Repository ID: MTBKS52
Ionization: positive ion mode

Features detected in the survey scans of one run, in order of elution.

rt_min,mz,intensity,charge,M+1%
3.20,146.059,6.4e1,-,-
3.20,263.144,4.7e1,-,-
3.21,141.960,4.6e1,-,-
3.23,249.076,7.1e1,-,-
3.23,483.057,4.7e1,-,-
3.23,165.058,3.1e1,-,-
3.23,113.061,2.9e1,-,-
3.24,406.131,5.6e1,-,-
3.24,376.171,4.0e1,-,-
3.25,158.080,1.8e1,-,-
3.26,237.125,6.2e1,-,-
3.28,562.249,6.6e1,-,-
3.29,111.021,2.5e1,-,-
3.31,113.964,5.5e1,-,-
3.31,186.958,3.0e1,-,-
3.31,374.221,3.8e1,-,-
3.31,340.087,1.9e1,-,-
3.31,394.199,1.8e1,-,-
3.32,277.119,4.5e1,-,-
3.32,756.171,2.9e1,-,-
3.32,111.016,2.0e1,-,-
3.35,757.221,5.7e1,-,-
3.36,232.174,4.7e1,-,-
3.36,758.207,2.0e1,-,-
3.37,507.239,1.3e1,-,-
3.38,599.161,3.9e1,-,-
3.39,599.149,4.3e1,-,-
3.39,114.094,1.5e1,-,-
3.41,568.099,1.7e1,-,-
3.42,551.917,3.7e1,-,-
3.42,341.134,3.4e1,-,-
3.46,111.019,2.8e1,-,-
3.47,788.225,2.6e1,-,-
3.48,316.215,5.1e1,-,-
3.48,613.129,1.7e1,-,-
3.48,102.012,1.4e1,-,-
3.48,114.970,1.3e1,-,-
3.49,694.069,1.5e1,-,-
3.50,279.116,1.4e1,-,-
3.51,611.161,7.1e1,-,-
3.51,374.226,5.4e1,-,-
3.52,186.952,1.9e1,-,-
3.52,467.128,1.9e1,-,-
3.53,158.002,2.7e1,-,-
3.53,344.182,2.2e1,-,-
3.54,263.144,1.3e1,-,-
3.55,376.159,2.0e1,-,-
3.56,117.092,5.2e1,-,-
3.56,127.075,4.3e1,-,-
3.57,279.137,7.4e1,-,-
3.57,377.175,2.0e1,-,-
3.57,744.198,1.3e1,-,-
3.61,1215.203,4.3e1,-,-
3.61,724.049,1.4e1,-,-
3.62,597.139,3.3e1,-,-
3.62,427.156,3.3e1,-,-
3.62,603.124,3.2e1,-,-
3.62,681.065,2.5e1,-,-
3.62,1273.212,2.2e1,-,-
3.63,130.161,2.5e1,-,-
3.64,612.111,1.9e1,-,-
3.64,437.176,2.6e1,-,-
3.66,130.012,1.4e1,-,-
3.67,727.201,6.5e1,1,42
3.68,467.119,5.0e1,-,-
3.68,565.151,3.1e1,-,-
3.68,393.145,2.1e1,-,-
3.69,449.104,6.0e1,-,-
3.69,409.208,1.7e1,-,-
3.70,293.114,5.7e1,-,-
3.70,147.044,7.0e1,-,-
3.70,263.142,4.4e1,-,-
3.71,743.207,4.4e1,-,-
3.71,280.081,4.3e1,-,-
3.72,141.960,4.1e1,-,-
3.73,743.189,5.0e1,-,-
3.73,459.273,2.0e1,-,-
3.73,115.965,1.5e1,-,-
3.75,420.254,2.2e1,-,-
3.75,727.192,3.7e1,1,35
3.77,186.954,2.9e1,-,-
3.78,688.354,2.1e1,-,-
3.79,585.168,4.6e1,-,-
3.80,619.099,3.5e1,-,-
3.80,629.130,1.7e1,-,-
3.80,682.076,1.5e1,-,-
3.81,597.143,6.9e1,-,-
3.81,635.061,5.9e1,-,-
3.81,603.131,5.2e1,-,-
3.81,1183.262,2.1e1,-,-
3.81,1193.267,2.0e1,-,-
3.81,293.115,1.8e1,-,-
3.81,159.109,1.7e1,-,-
3.83,177.052,2.5e1,-,-
3.86,113.966,4.3e1,-,-
3.86,1214.221,3.8e1,-,-
3.86,350.170,1.7e1,-,-
3.87,302.206,3.9e1,-,-
3.88,1162.265,6.4e1,-,-
3.88,603.123,4.5e1,1,48
